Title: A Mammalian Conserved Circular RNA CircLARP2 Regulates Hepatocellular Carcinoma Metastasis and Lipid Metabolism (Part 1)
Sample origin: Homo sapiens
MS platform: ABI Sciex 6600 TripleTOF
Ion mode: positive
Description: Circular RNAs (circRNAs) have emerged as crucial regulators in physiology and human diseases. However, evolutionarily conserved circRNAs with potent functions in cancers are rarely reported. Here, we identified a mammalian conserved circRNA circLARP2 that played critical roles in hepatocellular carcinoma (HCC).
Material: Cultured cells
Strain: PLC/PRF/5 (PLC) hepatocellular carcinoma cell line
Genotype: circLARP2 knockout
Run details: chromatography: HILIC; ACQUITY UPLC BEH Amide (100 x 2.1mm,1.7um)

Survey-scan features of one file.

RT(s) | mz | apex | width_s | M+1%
475 | 690.5045 | 2.3e6 | 11 | 57
476 | 768.4744 | 5.7e6 | 6 | 38
479 | 649.5181 | 6.3e6 | 9 | 64
479 | 766.5364 | 6.2e6 | 8 | 44
479 | 750.5632 | 4.4e6 | 9 | 49
479 | 1401.0383 | 3.7e6 | 6 | 61
479 | 824.5781 | 3.6e6 | 7 | 56
479 | 1379.0585 | 3.5e6 | 7 | 84
480 | 826.5342 | 8.9e6 | 10 | -
480 | 704.5660 | 8.0e6 | 4 | -
480 | 664.4663 | 3.8e6 | 8 | 52
480 | 792.5282 | 2.1e6 | 4 | -
480 | 1074.3174 | 1.9e6 | 4 | -
480 | 726.5448 | 1.8e6 | 7 | -
480 | 1527.0828 | 1.7e6 | 5 | -
481 | 1424.0908 | 6.4e6 | 6 | 101
481 | 721.0319 | 2.1e6 | 8 | -
482 | 739.5130 | 1.1e7 | 8 | 46
482 | 748.5474 | 7.4e6 | 8 | 52
482 | 1402.1153 | 5.6e6 | 5 | 94
482 | 1505.1064 | 1.9e6 | 5 | 81
483 | 806.5582 | 2.1e7 | 9 | 27
483 | 1427.0521 | 1.3e7 | 4 | 84
483 | 1405.0716 | 1.2e7 | 4 | 86
483 | 808.5112 | 1.1e7 | 7 | 57
483 | 742.4764 | 1.0e7 | 10 | -
483 | 854.5675 | 8.2e6 | 8 | 53
483 | 716.5199 | 7.2e6 | 9 | 43
483 | 683.5468 | 4.4e6 | 8 | 33
483 | 827.5366 | 4.3e6 | 11 | -
483 | 785.5089 | 4.2e6 | 7 | -
483 | 791.5262 | 3.8e6 | 9 | -
483 | 1358.8144 | 3.7e6 | 4 | 74
483 | 1509.0682 | 2.6e6 | 7 | -
483 | 1380.7964 | 2.0e6 | 3 | -
483 | 651.5176 | 1.8e6 | 8 | -
483 | 800.4747 | 1.7e6 | 8 | 74
484 | 256.2628 | 2.2e6 | 11 | -
485 | 667.4278 | 2.1e6 | 10 | -
486 | 1408.0323 | 1.0e7 | 7 | 101
486 | 794.4896 | 5.6e6 | 9 | 35
486 | 1430.0147 | 5.3e6 | 7 | 105
486 | 880.5855 | 3.6e6 | 13 | -
486 | 860.6066 | 3.4e6 | 7 | 59
486 | 743.4806 | 3.4e6 | 10 | 50
487 | 719.5694 | 2.9e6 | 8 | 37
487 | 882.5881 | 2.9e6 | 9 | 57
487 | 1216.0161 | 2.7e6 | 6 | 95
487 | 788.4729 | 2.1e6 | 8 | -
488 | 794.5563 | 1.6e6 | 9 | -
489 | 834.5264 | 1.1e7 | 11 | 59
489 | 736.4901 | 2.8e6 | 7 | 46
489 | 881.5887 | 2.4e6 | 10 | -
489 | 518.4920 | 2.2e6 | 10 | -
490 | 876.5579 | 1.0e7 | 8 | 51
490 | 859.5316 | 8.6e6 | 7 | 51
490 | 776.5197 | 4.0e6 | 8 | 42
490 | 857.5119 | 3.3e6 | 9 | 42
490 | 313.2729 | 2.7e6 | 15 | -
490 | 903.4962 | 1.9e6 | 6 | -
491 | 881.5131 | 7.0e6 | 7 | 56
491 | 904.5834 | 6.0e6 | 15 | 51
491 | 852.5563 | 3.3e6 | 8 | 49
492 | 676.5242 | 1.9e6 | 7 | -
492 | 714.5424 | 1.6e6 | 13 | -
494 | 738.5628 | 1.6e7 | 7 | 39
496 | 728.5207 | 2.4e7 | 8 | 51
496 | 834.5826 | 3.7e6 | 6 | -
496 | 1458.0482 | 2.1e6 | 14 | 81
496 | 1590.0641 | 1.8e6 | 10 | -
496 | 902.5728 | 2.7e7 | 8 | 56
496 | 830.5673 | 2.5e7 | 16 | 56
496 | 885.5464 | 2.4e7 | 9 | 50
496 | 930.6040 | 1.2e7 | 9 | 53
496 | 1460.0657 | 1.1e7 | 6 | 103
496 | 1434.0494 | 9.1e6 | 8 | 92
496 | 734.5700 | 7.1e6 | 6 | 56
496 | 1278.8858 | 3.0e6 | 5 | 69
496 | 490.4611 | 2.2e6 | 7 | -
496 | 752.5782 | 2.2e6 | 7 | 69
496 | 251.2000 | 2.0e6 | 210 | -
497 | 907.5286 | 1.5e7 | 9 | 49
497 | 734.4950 | 9.5e6 | 15 | 44
497 | 322.2522 | 2.7e6 | 6 | -
497 | 774.5641 | 1.8e6 | 16 | -
498 | 339.2886 | 6.1e6 | 11 | 21
498 | 923.4957 | 2.8e6 | 10 | 58
498 | 1615.0770 | 2.6e6 | 7 | 94
498 | 393.3377 | 2.1e6 | 7 | -
498 | 1770.0846 | 1.7e6 | 5 | -
499 | 887.5537 | 4.1e6 | 8 | -
499 | 1510.0802 | 2.8e6 | 8 | 108
499 | 929.5093 | 2.2e6 | 12 | 51
499 | 1484.0628 | 1.7e6 | 14 | -
500 | 654.5285 | 7.3e6 | 6 | 47
500 | 538.5183 | 5.6e6 | 8 | 42
500 | 492.4765 | 4.0e6 | 6 | 34
500 | 550.4896 | 2.9e6 | 19 | 27
500 | 909.5350 | 2.0e6 | 10 | -
500 | 812.5221 | 1.9e6 | 4 | 40
